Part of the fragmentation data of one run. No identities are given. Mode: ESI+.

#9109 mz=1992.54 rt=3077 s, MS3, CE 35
peak_list:
  - mz: 1822.6809
    intensity: 846
  - mz: 1874.8284
    intensity: 2971
  - mz: 1919.9470
    intensity: 1681
  - mz: 1938.0979
    intensity: 4248
  - mz: 1945.8350
    intensity: 3051
  - mz: 1955.1462
    intensity: 1338
  - mz: 1957.2849
    intensity: 926
  - mz: 1967.1067
    intensity: 6205
  - mz: 1972.8359
    intensity: 9999
  - mz: 1978.4182
    intensity: 4821
  - mz: 1979.0466
    intensity: 2405
  - mz: 1980.6780
    intensity: 2986
  - mz: 1986.3870
    intensity: 3759
  - mz: 1990.1780
    intensity: 2585

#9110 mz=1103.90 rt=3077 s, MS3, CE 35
peak_list:
  - mz: 339.5191
    intensity: 6982
  - mz: 891.5110
    intensity: 9364
  - mz: 931.1782
    intensity: 7812
  - mz: 932.0555
    intensity: 9477
  - mz: 963.8186
    intensity: 4875
  - mz: 990.8501
    intensity: 9999
  - mz: 1018.5160
    intensity: 5019
  - mz: 1046.8395
    intensity: 8822
  - mz: 1047.7419
    intensity: 9174
  - mz: 1050.7910
    intensity: 5751
  - mz: 1055.2539
    intensity: 7211
  - mz: 1069.4213
    intensity: 9857
  - mz: 1086.2196
    intensity: 4597
  - mz: 1089.6930
    intensity: 9789

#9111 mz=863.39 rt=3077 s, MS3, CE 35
peak_list:
  - mz: 246.8565
    intensity: 1144
  - mz: 308.3278
    intensity: 2712
  - mz: 326.0949
    intensity: 1661
  - mz: 445.1474
    intensity: 1691
  - mz: 453.5155
    intensity: 931
  - mz: 465.5440
    intensity: 1587
  - mz: 548.4221
    intensity: 5307
  - mz: 613.1508
    intensity: 2024
  - mz: 620.6241
    intensity: 2146
  - mz: 641.2534
    intensity: 1852
  - mz: 695.5839
    intensity: 3120
  - mz: 717.2204
    intensity: 1171
  - mz: 752.5229
    intensity: 978
  - mz: 788.5545
    intensity: 9999

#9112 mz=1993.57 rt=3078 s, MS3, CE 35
peak_list:
  - mz: 1881.1685
    intensity: 1506
  - mz: 1908.4446
    intensity: 1308
  - mz: 1921.8806
    intensity: 1091
  - mz: 1942.3323
    intensity: 1581
  - mz: 1947.3391
    intensity: 1211
  - mz: 1954.1357
    intensity: 3903
  - mz: 1957.7375
    intensity: 9999
  - mz: 1959.2961
    intensity: 1650
  - mz: 1962.8347
    intensity: 1976
  - mz: 1964.5242
    intensity: 1227
  - mz: 1975.9531
    intensity: 3423
  - mz: 1983.2998
    intensity: 2090
  - mz: 1985.1992
    intensity: 1328
  - mz: 1987.2439
    intensity: 4108

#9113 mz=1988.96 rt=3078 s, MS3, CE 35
peak_list:
  - mz: 1817.5540
    intensity: 1566
  - mz: 1862.2673
    intensity: 1520
  - mz: 1917.0195
    intensity: 1474
  - mz: 1930.9395
    intensity: 9999
  - mz: 1942.3298
    intensity: 1949
  - mz: 1949.9153
    intensity: 4314
  - mz: 1965.7168
    intensity: 2512
  - mz: 1967.1794
    intensity: 2871
  - mz: 1971.1946
    intensity: 2069
  - mz: 1973.6770
    intensity: 3423
  - mz: 1976.7307
    intensity: 2571
  - mz: 1980.9038
    intensity: 1377
  - mz: 1982.3154
    intensity: 3149
  - mz: 1983.2439
    intensity: 1522

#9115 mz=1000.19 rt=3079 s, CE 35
peak_list:
  - mz: 426.1067
    intensity: 840
  - mz: 548.5287
    intensity: 768
  - mz: 735.9272
    intensity: 1004
  - mz: 792.5195
    intensity: 9999
  - mz: 793.5637
    intensity: 832
  - mz: 863.4965
    intensity: 7636
  - mz: 864.6830
    intensity: 676
  - mz: 871.5305
    intensity: 2158
  - mz: 893.6921
    intensity: 406
  - mz: 926.1068
    intensity: 2285
  - mz: 945.0419
    intensity: 2062
  - mz: 949.2761
    intensity: 1069
  - mz: 975.0562
    intensity: 651
  - mz: 976.3512
    intensity: 556

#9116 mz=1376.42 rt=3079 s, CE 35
peak_list:
  - mz: 382.4451
    intensity: 9999
  - mz: 385.4293
    intensity: 3999
  - mz: 1147.9773
    intensity: 6620

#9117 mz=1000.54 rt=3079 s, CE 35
peak_list:
  - mz: 548.3081
    intensity: 1631
  - mz: 792.4935
    intensity: 6098
  - mz: 793.4360
    intensity: 698
  - mz: 863.5161
    intensity: 9999
  - mz: 864.5980
    intensity: 2805
  - mz: 871.7577
    intensity: 1167
  - mz: 926.1759
    intensity: 2384
  - mz: 933.8271
    intensity: 428
  - mz: 975.3500
    intensity: 1167

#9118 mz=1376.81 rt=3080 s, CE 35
peak_list:
  - mz: 697.8130
    intensity: 937
  - mz: 1309.7241
    intensity: 9999
  - mz: 1345.7026
    intensity: 840

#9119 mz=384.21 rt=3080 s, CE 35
peak_list:
  - mz: 184.0825
    intensity: 3459
  - mz: 366.3216
    intensity: 9999

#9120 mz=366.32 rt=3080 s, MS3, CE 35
peak_list:
  - mz: 307.1937
    intensity: 9999

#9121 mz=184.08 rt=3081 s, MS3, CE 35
peak_list:
  - mz: 70.9433
    intensity: 687
  - mz: 86.0254
    intensity: 5683
  - mz: 105.0468
    intensity: 1075
  - mz: 124.8616
    intensity: 9999

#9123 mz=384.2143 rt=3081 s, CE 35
peak_list:
  - mz: 184.0277
    intensity: 3117
  - mz: 366.3167
    intensity: 9999

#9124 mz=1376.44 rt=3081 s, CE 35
peak_list:
  - mz: 1143.0583
    intensity: 3293
  - mz: 1158.2700
    intensity: 9999
  - mz: 1205.3722
    intensity: 6860

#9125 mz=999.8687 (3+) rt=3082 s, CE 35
peak_list:
  - mz: 1068.2809
    intensity: 3208
  - mz: 1103.6881
    intensity: 5219
  - mz: 1872.0081
    intensity: 3020
  - mz: 1910.5813
    intensity: 1523
  - mz: 1916.0901
    intensity: 3923
  - mz: 1941.0922
    intensity: 6420
  - mz: 1950.1101
    intensity: 6474
  - mz: 1961.9329
    intensity: 3012
  - mz: 1977.3352
    intensity: 3186
  - mz: 1980.5023
    intensity: 9999
  - mz: 1986.8733
    intensity: 7553
  - mz: 1989.1072
    intensity: 1745
  - mz: 1996.1495
    intensity: 2330
  - mz: 1997.8202
    intensity: 3498

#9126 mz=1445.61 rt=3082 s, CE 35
peak_list:
  - mz: 732.6158
    intensity: 6054
  - mz: 1022.3075
    intensity: 3759
  - mz: 1078.2864
    intensity: 5087
  - mz: 1106.3303
    intensity: 3130
  - mz: 1152.5342
    intensity: 7114
  - mz: 1256.5159
    intensity: 6869
  - mz: 1287.3837
    intensity: 9999
  - mz: 1307.7776
    intensity: 5219
  - mz: 1308.4954
    intensity: 3503
  - mz: 1352.0706
    intensity: 3193
  - mz: 1405.9700
    intensity: 7192
  - mz: 1407.5103
    intensity: 6684
  - mz: 1416.7072
    intensity: 3618
  - mz: 1428.3552
    intensity: 3960

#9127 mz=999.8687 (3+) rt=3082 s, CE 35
peak_list:
  - mz: 1847.9592
    intensity: 3235
  - mz: 1922.7701
    intensity: 5497
  - mz: 1936.3951
    intensity: 3420
  - mz: 1945.9174
    intensity: 3479
  - mz: 1948.0964
    intensity: 3740
  - mz: 1951.7279
    intensity: 7778
  - mz: 1952.6799
    intensity: 5141
  - mz: 1963.8264
    intensity: 3308
  - mz: 1964.4734
    intensity: 6108
  - mz: 1970.3412
    intensity: 3393
  - mz: 1972.0035
    intensity: 9999
  - mz: 1992.7816
    intensity: 4677
  - mz: 1995.3806
    intensity: 4309
  - mz: 1996.2865
    intensity: 8705

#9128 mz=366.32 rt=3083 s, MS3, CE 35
peak_list:
  - mz: 307.2164
    intensity: 9999

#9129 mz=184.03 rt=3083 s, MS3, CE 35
peak_list:
  - mz: 60.0241
    intensity: 888
  - mz: 70.9487
    intensity: 462
  - mz: 85.9594
    intensity: 9999
  - mz: 124.8572
    intensity: 3525
  - mz: 166.1200
    intensity: 1753

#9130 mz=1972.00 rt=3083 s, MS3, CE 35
peak_list:
  - mz: 1845.5940
    intensity: 1410
  - mz: 1896.0293
    intensity: 1065
  - mz: 1901.0493
    intensity: 2273
  - mz: 1917.4080
    intensity: 1905
  - mz: 1926.2102
    intensity: 1106
  - mz: 1931.3979
    intensity: 2063
  - mz: 1937.2156
    intensity: 1205
  - mz: 1948.6653
    intensity: 2744
  - mz: 1951.5007
    intensity: 1526
  - mz: 1953.9580
    intensity: 9999
  - mz: 1956.1135
    intensity: 3933
  - mz: 1962.1448
    intensity: 2063
  - mz: 1969.9307
    intensity: 1322
  - mz: 1971.9812
    intensity: 854

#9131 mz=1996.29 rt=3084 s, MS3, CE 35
peak_list:
  - mz: 1832.5847
    intensity: 3264
  - mz: 1875.6621
    intensity: 2522
  - mz: 1929.0957
    intensity: 2337
  - mz: 1933.7395
    intensity: 2607
  - mz: 1939.9226
    intensity: 1595
  - mz: 1949.1536
    intensity: 2602
  - mz: 1964.4797
    intensity: 2110
  - mz: 1972.3635
    intensity: 2416
  - mz: 1973.6829
    intensity: 1963
  - mz: 1975.3660
    intensity: 9999
  - mz: 1983.6052
    intensity: 4021
  - mz: 1984.8005
    intensity: 2381
  - mz: 1987.2319
    intensity: 3418
  - mz: 1993.8142
    intensity: 4448

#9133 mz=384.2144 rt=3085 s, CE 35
peak_list:
  - mz: 184.0591
    intensity: 2983
  - mz: 366.2843
    intensity: 9999

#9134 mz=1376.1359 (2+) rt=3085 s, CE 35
peak_list:
  - mz: 1737.2942
    intensity: 2837
  - mz: 1893.1497
    intensity: 1925
  - mz: 1936.9061
    intensity: 7074
  - mz: 1958.5157
    intensity: 8642
  - mz: 1969.2919
    intensity: 3647
  - mz: 1970.9493
    intensity: 2024
  - mz: 1974.7457
    intensity: 4223
  - mz: 1978.2687
    intensity: 1936
  - mz: 1980.0333
    intensity: 5009
  - mz: 1982.4049
    intensity: 3181
  - mz: 1983.2151
    intensity: 4719
  - mz: 1986.5544
    intensity: 2719
  - mz: 1989.3612
    intensity: 9999
  - mz: 1999.0431
    intensity: 1927

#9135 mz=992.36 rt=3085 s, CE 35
peak_list:
  - mz: 675.2173
    intensity: 2771
  - mz: 690.7640
    intensity: 3791
  - mz: 778.2081
    intensity: 2259
  - mz: 871.9259
    intensity: 9999
  - mz: 887.8638
    intensity: 4885
  - mz: 897.7352
    intensity: 4477
  - mz: 911.9955
    intensity: 3635
  - mz: 931.4839
    intensity: 3889
  - mz: 948.9343
    intensity: 6572
  - mz: 955.9731
    intensity: 2502
  - mz: 962.0535
    intensity: 2141
  - mz: 968.1315
    intensity: 5551
  - mz: 975.8328
    intensity: 4829
  - mz: 980.3226
    intensity: 2610

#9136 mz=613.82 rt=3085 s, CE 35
peak_list:
  - mz: 350.1920
    intensity: 4013
  - mz: 487.3486
    intensity: 3357
  - mz: 509.4634
    intensity: 1172
  - mz: 512.5650
    intensity: 1136
  - mz: 553.0557
    intensity: 1355
  - mz: 568.0620
    intensity: 4658
  - mz: 596.2019
    intensity: 9999

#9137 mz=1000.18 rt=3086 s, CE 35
peak_list:
  - mz: 271.9577
    intensity: 1087
  - mz: 481.1512
    intensity: 1634
  - mz: 589.4685
    intensity: 1240
  - mz: 685.7883
    intensity: 2491
  - mz: 792.4707
    intensity: 8134
  - mz: 793.8523
    intensity: 1479
  - mz: 823.4769
    intensity: 3347
  - mz: 863.3876
    intensity: 9999
  - mz: 930.3269
    intensity: 1330
  - mz: 945.1024
    intensity: 4790
  - mz: 962.6693
    intensity: 2590
  - mz: 972.6458
    intensity: 7529
  - mz: 974.8605
    intensity: 8363
  - mz: 982.3232
    intensity: 7704

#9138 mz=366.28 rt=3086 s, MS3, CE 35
peak_list:
  - mz: 307.1700
    intensity: 9999

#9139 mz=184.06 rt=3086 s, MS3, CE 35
peak_list:
  - mz: 86.0358
    intensity: 9999
  - mz: 124.9130
    intensity: 3654

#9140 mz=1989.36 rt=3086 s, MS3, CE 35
peak_list:
  - mz: 1853.7341
    intensity: 668
  - mz: 1892.9058
    intensity: 6879
  - mz: 1926.6741
    intensity: 640
  - mz: 1947.1560
    intensity: 667
  - mz: 1958.7598
    intensity: 897
  - mz: 1964.6697
    intensity: 1333
  - mz: 1966.9392
    intensity: 9999
  - mz: 1967.8982
    intensity: 1258
  - mz: 1971.6243
    intensity: 6410
  - mz: 1973.0813
    intensity: 1293
  - mz: 1980.7944
    intensity: 534
  - mz: 1981.6135
    intensity: 1095
  - mz: 1985.6135
    intensity: 1156
  - mz: 1989.3679
    intensity: 5922

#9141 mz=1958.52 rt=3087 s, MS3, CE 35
peak_list:
  - mz: 1802.8611
    intensity: 5654
  - mz: 1844.2947
    intensity: 2868
  - mz: 1894.5393
    intensity: 5986
  - mz: 1909.6631
    intensity: 6147
  - mz: 1915.2202
    intensity: 6586
  - mz: 1920.3193
    intensity: 6142
  - mz: 1930.8506
    intensity: 4858
  - mz: 1935.0662
    intensity: 5737
  - mz: 1939.0149
    intensity: 3967
  - mz: 1944.4612
    intensity: 2470
  - mz: 1946.1560
    intensity: 4421
  - mz: 1947.8357
    intensity: 3850
  - mz: 1950.6555
    intensity: 5434
  - mz: 1955.9854
    intensity: 9999

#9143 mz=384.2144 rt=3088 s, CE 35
peak_list:
  - mz: 184.0626
    intensity: 3752
  - mz: 185.1495
    intensity: 1013
  - mz: 210.1155
    intensity: 484
  - mz: 228.0714
    intensity: 430
  - mz: 366.2859
    intensity: 4375
  - mz: 367.2830
    intensity: 9999

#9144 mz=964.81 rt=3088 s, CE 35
peak_list:
  - mz: 457.1860
    intensity: 1968
  - mz: 487.2419
    intensity: 871
  - mz: 691.3077
    intensity: 986
  - mz: 710.4329
    intensity: 1765
  - mz: 731.0490
    intensity: 689
  - mz: 742.3511
    intensity: 788
  - mz: 800.1041
    intensity: 2370
  - mz: 829.9450
    intensity: 1451
  - mz: 838.9443
    intensity: 3962
  - mz: 851.2553
    intensity: 1932
  - mz: 904.1473
    intensity: 995
  - mz: 910.2355
    intensity: 2595
  - mz: 921.8712
    intensity: 4260
  - mz: 943.5096
    intensity: 9999

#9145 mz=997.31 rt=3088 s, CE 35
peak_list:
  - mz: 402.4007
    intensity: 1739
  - mz: 630.2876
    intensity: 2174
  - mz: 692.3725
    intensity: 3779
  - mz: 800.5283
    intensity: 9423
  - mz: 857.5162
    intensity: 2484
  - mz: 863.2235
    intensity: 9281
  - mz: 882.6339
    intensity: 9999
  - mz: 908.1910
    intensity: 7587
  - mz: 910.0211
    intensity: 1316
  - mz: 953.6993
    intensity: 2622
  - mz: 966.9036
    intensity: 6157
  - mz: 968.9543
    intensity: 5805
  - mz: 979.2277
    intensity: 3982

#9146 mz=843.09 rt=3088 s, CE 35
peak_list:
  - mz: 604.0373
    intensity: 2181
  - mz: 606.5875
    intensity: 1930
  - mz: 618.6252
    intensity: 1063
  - mz: 691.3030
    intensity: 9999
  - mz: 692.3314
    intensity: 2215
  - mz: 703.2978
    intensity: 1986
  - mz: 806.8524
    intensity: 1421
  - mz: 807.7551
    intensity: 465

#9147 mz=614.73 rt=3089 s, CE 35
peak_list:
  - mz: 284.2194
    intensity: 3042
  - mz: 499.1923
    intensity: 3481
  - mz: 500.3267
    intensity: 4345
  - mz: 569.4813
    intensity: 4841
  - mz: 577.1454
    intensity: 9999
  - mz: 595.9537
    intensity: 9008

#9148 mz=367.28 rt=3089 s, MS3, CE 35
peak_list:
  - mz: 124.6823
    intensity: 733
  - mz: 164.2177
    intensity: 820
  - mz: 308.1547
    intensity: 9999
  - mz: 314.9403
    intensity: 1321

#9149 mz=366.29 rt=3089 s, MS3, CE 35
peak_list:
  - mz: 166.1870
    intensity: 606
  - mz: 181.1110
    intensity: 546
  - mz: 307.2402
    intensity: 9999
  - mz: 308.2037
    intensity: 2712
  - mz: 309.1918
    intensity: 611

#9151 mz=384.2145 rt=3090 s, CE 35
peak_list:
  - mz: 184.0102
    intensity: 2116
  - mz: 184.9951
    intensity: 1420
  - mz: 366.4534
    intensity: 3383
  - mz: 367.3480
    intensity: 9999

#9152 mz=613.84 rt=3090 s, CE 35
peak_list:
  - mz: 255.8052
    intensity: 4509
  - mz: 577.3947
    intensity: 9999
  - mz: 597.0984
    intensity: 4328

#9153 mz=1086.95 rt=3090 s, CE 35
peak_list:
  - mz: 670.3607
    intensity: 9672
  - mz: 737.7561
    intensity: 1175
  - mz: 906.2656
    intensity: 9999
  - mz: 923.3749
    intensity: 6298
  - mz: 936.1298
    intensity: 1028
  - mz: 940.9724
    intensity: 2785
  - mz: 943.0111
    intensity: 1938
  - mz: 960.8281
    intensity: 1922
  - mz: 983.4781
    intensity: 2788
  - mz: 1079.1812
    intensity: 3225

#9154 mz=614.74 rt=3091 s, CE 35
peak_list:
  - mz: 543.8538
    intensity: 3891
  - mz: 578.2546
    intensity: 9999

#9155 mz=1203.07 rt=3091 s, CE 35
peak_list:
  - mz: 620.5896
    intensity: 1462
  - mz: 702.8331
    intensity: 543
  - mz: 703.6207
    intensity: 878
  - mz: 704.9579
    intensity: 917
  - mz: 707.5643
    intensity: 466
  - mz: 720.6530
    intensity: 1528
  - mz: 776.7623
    intensity: 1817
  - mz: 1003.7985
    intensity: 1556
  - mz: 1131.0862
    intensity: 1963
  - mz: 1165.2788
    intensity: 9999
  - mz: 1177.3293
    intensity: 9091
  - mz: 1179.6931
    intensity: 1589

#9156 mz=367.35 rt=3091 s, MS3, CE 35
peak_list:
  - mz: 125.1639
    intensity: 467
  - mz: 162.9336
    intensity: 877
  - mz: 307.2986
    intensity: 2983
  - mz: 308.1839
    intensity: 9999
  - mz: 349.1832
    intensity: 1468

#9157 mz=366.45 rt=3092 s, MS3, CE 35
peak_list:
  - mz: 307.2747
    intensity: 9999
  - mz: 308.1576
    intensity: 9208

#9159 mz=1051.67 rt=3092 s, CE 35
peak_list:
  - mz: 380.7249
    intensity: 1066
  - mz: 706.3746
    intensity: 3513
  - mz: 878.5834
    intensity: 1066
  - mz: 1013.3440
    intensity: 6991
  - mz: 1017.9174
    intensity: 2239
  - mz: 1021.4105
    intensity: 2171
  - mz: 1033.4218
    intensity: 9999

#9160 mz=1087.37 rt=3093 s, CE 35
peak_list:
  - mz: 471.3611
    intensity: 883
  - mz: 500.4121
    intensity: 4694
  - mz: 616.0760
    intensity: 3340
  - mz: 680.1107
    intensity: 2783
  - mz: 686.2847
    intensity: 881
  - mz: 743.4813
    intensity: 3181
  - mz: 795.6055
    intensity: 1481
  - mz: 865.5653
    intensity: 955
  - mz: 868.7959
    intensity: 9999
  - mz: 951.1384
    intensity: 9330
  - mz: 1005.3558
    intensity: 3374

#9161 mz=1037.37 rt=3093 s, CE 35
peak_list:
  - mz: 492.3495
    intensity: 2751
  - mz: 610.7227
    intensity: 474
  - mz: 716.5920
    intensity: 781
  - mz: 727.0629
    intensity: 6313
  - mz: 783.1094
    intensity: 1776
  - mz: 869.7489
    intensity: 1332
  - mz: 908.4171
    intensity: 774
  - mz: 950.1387
    intensity: 7270
  - mz: 951.3727
    intensity: 517
  - mz: 952.0326
    intensity: 691
  - mz: 1002.7107
    intensity: 1416
  - mz: 1017.0022
    intensity: 7255
  - mz: 1017.7222
    intensity: 9999

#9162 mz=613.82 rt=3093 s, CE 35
peak_list:
  - mz: 582.9477
    intensity: 9999
  - mz: 596.0612
    intensity: 6450

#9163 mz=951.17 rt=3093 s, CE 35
peak_list:
  - mz: 546.4487
    intensity: 2627
  - mz: 606.6773
    intensity: 1733
  - mz: 708.7972
    intensity: 2768
  - mz: 728.9008
    intensity: 1772
  - mz: 754.5160
    intensity: 3442
  - mz: 827.6959
    intensity: 9999
  - mz: 830.3046
    intensity: 2697
  - mz: 854.2759
    intensity: 3662
  - mz: 856.1536
    intensity: 2951
  - mz: 864.0690
    intensity: 6918
  - mz: 865.0703
    intensity: 2832
  - mz: 875.7934
    intensity: 4267
  - mz: 899.6227
    intensity: 3078
  - mz: 908.3348
    intensity: 2651

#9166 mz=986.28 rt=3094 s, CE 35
peak_list:
  - mz: 786.2322
    intensity: 3122
  - mz: 791.9758
    intensity: 4419
  - mz: 864.0265
    intensity: 3901
  - mz: 882.6359
    intensity: 3603
  - mz: 913.3723
    intensity: 6342
  - mz: 916.0946
    intensity: 3454
  - mz: 938.1727
    intensity: 4758
  - mz: 941.0511
    intensity: 7919
  - mz: 941.7812
    intensity: 6523
  - mz: 948.6687
    intensity: 4741
  - mz: 957.4210
    intensity: 9999
  - mz: 965.1359
    intensity: 4292
  - mz: 966.1553
    intensity: 3662
  - mz: 971.7135
    intensity: 3164

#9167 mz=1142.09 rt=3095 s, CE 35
peak_list:
  - mz: 871.7336
    intensity: 5449
  - mz: 957.7422
    intensity: 5620
  - mz: 1021.1809
    intensity: 9999
  - mz: 1031.5614
    intensity: 4116

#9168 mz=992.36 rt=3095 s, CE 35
peak_list:
  - mz: 825.3406
    intensity: 1806
  - mz: 856.4503
    intensity: 2383
  - mz: 881.6311
    intensity: 2427
  - mz: 885.0743
    intensity: 3620
  - mz: 895.6692
    intensity: 1852
  - mz: 907.9352
    intensity: 3032
  - mz: 919.9602
    intensity: 2885
  - mz: 921.4435
    intensity: 6137
  - mz: 947.9850
    intensity: 3413
  - mz: 962.9136
    intensity: 4414
  - mz: 964.8967
    intensity: 2619
  - mz: 969.7599
    intensity: 4670
  - mz: 970.7256
    intensity: 1941
  - mz: 974.2859
    intensity: 9999

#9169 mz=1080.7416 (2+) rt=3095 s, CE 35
peak_list:
  - mz: 1203.8702
    intensity: 1047
  - mz: 1246.0347
    intensity: 1000
  - mz: 1907.1100
    intensity: 831
  - mz: 1925.3268
    intensity: 3896
  - mz: 1931.7424
    intensity: 1437
  - mz: 1957.9188
    intensity: 2149
  - mz: 1963.5883
    intensity: 1836
  - mz: 1977.2528
    intensity: 1559
  - mz: 1978.7087
    intensity: 1461
  - mz: 1984.1117
    intensity: 3340
  - mz: 1988.3241
    intensity: 3698
  - mz: 1990.5834
    intensity: 1337
  - mz: 1992.1573
    intensity: 1167
  - mz: 1996.4049
    intensity: 9999

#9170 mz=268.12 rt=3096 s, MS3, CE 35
peak_list:
  - mz: 212.0545
    intensity: 9999
  - mz: 252.1835
    intensity: 413

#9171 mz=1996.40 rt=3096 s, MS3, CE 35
peak_list:
  - mz: 1882.1143
    intensity: 2932
  - mz: 1907.9795
    intensity: 2863
  - mz: 1944.0105
    intensity: 3325
  - mz: 1946.2847
    intensity: 8539
  - mz: 1951.7319
    intensity: 3127
  - mz: 1968.3386
    intensity: 9174
  - mz: 1974.3010
    intensity: 4023
  - mz: 1977.2007
    intensity: 4191
  - mz: 1978.8284
    intensity: 9345
  - mz: 1981.7546
    intensity: 9999
  - mz: 1983.3350
    intensity: 3911
  - mz: 1984.2881
    intensity: 6103
  - mz: 1990.8044
    intensity: 3918
  - mz: 1991.5913
    intensity: 4050

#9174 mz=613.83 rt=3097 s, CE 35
peak_list:
  - mz: 506.2365
    intensity: 3589
  - mz: 550.4421
    intensity: 9999
  - mz: 585.6727
    intensity: 5766
  - mz: 595.4636
    intensity: 7856

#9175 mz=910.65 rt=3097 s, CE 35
peak_list:
  - mz: 611.7735
    intensity: 1820
  - mz: 616.7349
    intensity: 1191
  - mz: 693.5024
    intensity: 435
  - mz: 742.3962
    intensity: 1261
  - mz: 771.9425
    intensity: 6777
  - mz: 821.0964
    intensity: 2712
  - mz: 828.0905
    intensity: 1192
  - mz: 839.4780
    intensity: 1555
  - mz: 846.7038
    intensity: 7060
  - mz: 865.9240
    intensity: 1260
  - mz: 887.5766
    intensity: 9999
  - mz: 888.7457
    intensity: 6039
  - mz: 895.8130
    intensity: 2307
  - mz: 898.8536
    intensity: 1225

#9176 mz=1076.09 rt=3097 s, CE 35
peak_list:
  - mz: 337.3370
    intensity: 1913
  - mz: 563.0901
    intensity: 4106
  - mz: 576.0101
    intensity: 1769
  - mz: 613.8771
    intensity: 1673
  - mz: 681.6975
    intensity: 3938
  - mz: 754.4539
    intensity: 3105
  - mz: 776.4882
    intensity: 4362
  - mz: 779.9329
    intensity: 3774
  - mz: 785.9722
    intensity: 2394
  - mz: 791.8678
    intensity: 4235
  - mz: 1005.6104
    intensity: 2490
  - mz: 1035.2441
    intensity: 9023
  - mz: 1037.6898
    intensity: 9999
  - mz: 1040.0636
    intensity: 1828

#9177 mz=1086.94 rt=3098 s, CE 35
peak_list:
  - mz: 521.6641
    intensity: 3257
  - mz: 682.3448
    intensity: 1345
  - mz: 692.4814
    intensity: 1337
  - mz: 735.8344
    intensity: 898
  - mz: 814.8810
    intensity: 9999
  - mz: 871.2898
    intensity: 1780
  - mz: 937.3091
    intensity: 3095
  - mz: 980.9364
    intensity: 1084
  - mz: 1029.7314
    intensity: 1219
  - mz: 1035.3657
    intensity: 1022

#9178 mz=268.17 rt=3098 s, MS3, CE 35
peak_list:
  - mz: 212.0534
    intensity: 9999
  - mz: 252.1405
    intensity: 496

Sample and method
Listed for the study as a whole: food metagenome, blank sample
Instrument: LTQ-FT (Thermo Fisher Scientific)
Sample: food: Liquid milk; organism: food metagenome
Study: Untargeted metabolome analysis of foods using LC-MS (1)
